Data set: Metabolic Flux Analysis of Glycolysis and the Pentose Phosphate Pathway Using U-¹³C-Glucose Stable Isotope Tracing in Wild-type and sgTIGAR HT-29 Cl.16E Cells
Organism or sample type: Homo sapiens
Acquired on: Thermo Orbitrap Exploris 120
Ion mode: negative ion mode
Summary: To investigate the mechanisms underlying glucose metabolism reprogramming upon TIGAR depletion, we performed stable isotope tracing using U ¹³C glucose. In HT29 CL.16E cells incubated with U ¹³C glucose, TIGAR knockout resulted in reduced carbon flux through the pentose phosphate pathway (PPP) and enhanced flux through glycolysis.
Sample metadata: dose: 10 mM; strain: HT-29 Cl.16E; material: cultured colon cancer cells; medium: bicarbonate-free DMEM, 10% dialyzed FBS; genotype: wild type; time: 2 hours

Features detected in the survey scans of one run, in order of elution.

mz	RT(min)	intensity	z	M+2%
472.056	0.37	4.7e5	-	-
223.134	0.37	4.5e5	-	-
719.243	0.37	4.3e5	-	-
321.211	0.37	3.7e5	-	-
427.053	0.37	3.6e5	-	-
351.251	0.37	3.3e5	-	-
368.977	0.37	3.2e5	-	-
154.064	0.37	2.2e5	-	-
211.134	0.37	1.8e6	-	-
329.249	0.37	1.5e6	1	-
471.062	0.37	1.4e6	1	43
116.929	0.37	1.2e6	-	-
309.280	0.37	8.6e5	1	-
713.321	0.37	7.9e5	-	-
492.046	0.37	7.8e5	-	-
765.264	0.37	6.8e5	1	98
729.296	0.37	5.7e5	1	56
589.518	0.37	3.8e5	-	-
78.815	0.37	3.2e5	-	-
385.236	0.37	3.2e5	-	-
381.241	0.37	3.1e5	-	-
167.144	0.37	3.1e5	-	-
277.181	0.37	2.8e5	-	-
187.861	0.37	2.7e5	-	-
477.028	0.37	2.5e5	-	-
79.037	0.37	2.1e5	-	-
751.248	0.38	1.7e6	1	58
685.289	0.38	1.2e6	1	-
737.232	0.38	1.2e6	1	79
691.211	0.38	9.5e5	1	66
309.174	0.38	9.0e5	-	-
559.471	0.38	6.4e5	-	-
407.187	0.38	5.9e5	-	-
711.306	0.38	5.6e5	-	-
353.200	0.38	5.4e5	-	-
864.576	0.38	5.4e5	1	-
397.227	0.38	4.4e5	-	-
134.895	0.38	4.4e5	-	-
705.297	0.38	4.3e5	-	-
695.312	0.38	4.2e5	-	-
393.172	0.38	4.2e5	-	-
318.980	0.38	4.2e5	-	-
425.057	0.38	4.1e5	-	-
307.264	0.38	3.6e5	-	-
86.000	0.38	3.6e5	-	-
656.501	0.38	3.4e5	-	-
587.503	0.38	3.3e5	-	-
363.252	0.38	1.8e6	1	-
561.486	0.38	1.4e6	1	-
289.087	0.38	9.5e5	-	-
630.485	0.38	9.2e5	1	-
350.125	0.38	7.6e5	-	-
75.700	0.38	6.1e5	-	-
157.024	0.38	6.1e5	-	-
268.236	0.38	5.3e5	-	-
679.281	0.38	4.8e5	-	-
154.991	0.38	4.4e5	-	-
85.004	0.38	4.1e5	-	-
366.226	0.38	3.7e5	-	-
75.922	0.38	3.7e5	-	-
298.072	0.38	3.3e5	-	-
129.056	0.38	1.9e5	-	-
722.242	0.38	1.9e5	-	-
201.071	0.39	1.1e6	1	27
184.984	0.39	9.8e5	-	-
533.455	0.39	9.5e5	1	-
347.203	0.39	8.8e5	-	-
224.028	0.39	6.9e5	-	-
804.612	0.39	6.0e5	-	-
866.590	0.39	5.5e5	-	-
846.614	0.39	5.1e5	-	-
166.051	0.39	4.9e5	-	-
396.146	0.39	4.6e5	-	-
295.264	0.39	4.2e5	-	-
320.221	0.39	3.9e5	-	-
504.047	0.39	3.5e5	-	-
266.147	0.39	3.4e5	-	-
1012.795	0.39	3.4e5	-	-
183.012	0.39	3.2e5	-	-
490.060	0.39	3.0e5	-	-
754.297	0.39	2.9e5	-	-
240.059	0.39	2.2e5	-	-
249.150	0.39	1.8e6	1	-
299.202	0.39	1.6e6	1	-
267.233	0.39	1.6e6	-	-
340.210	0.39	9.1e5	-	-
171.103	0.39	8.3e5	-	-
91.030	0.39	7.6e5	-	-
200.012	0.39	6.3e5	-	-
353.210	0.39	6.1e5	-	-
112.052	0.39	5.7e5	-	-
838.560	0.39	5.4e5	-	-
747.516	0.39	5.1e5	-	-
803.601	0.39	4.7e5	-	-
653.265	0.39	4.4e5	-	-
841.579	0.39	4.3e5	-	-
868.606	0.39	3.6e5	-	-
667.281	0.39	2.9e5	-	-
120.032	0.39	2.7e5	-	-
851.600	0.39	2.4e5	-	-
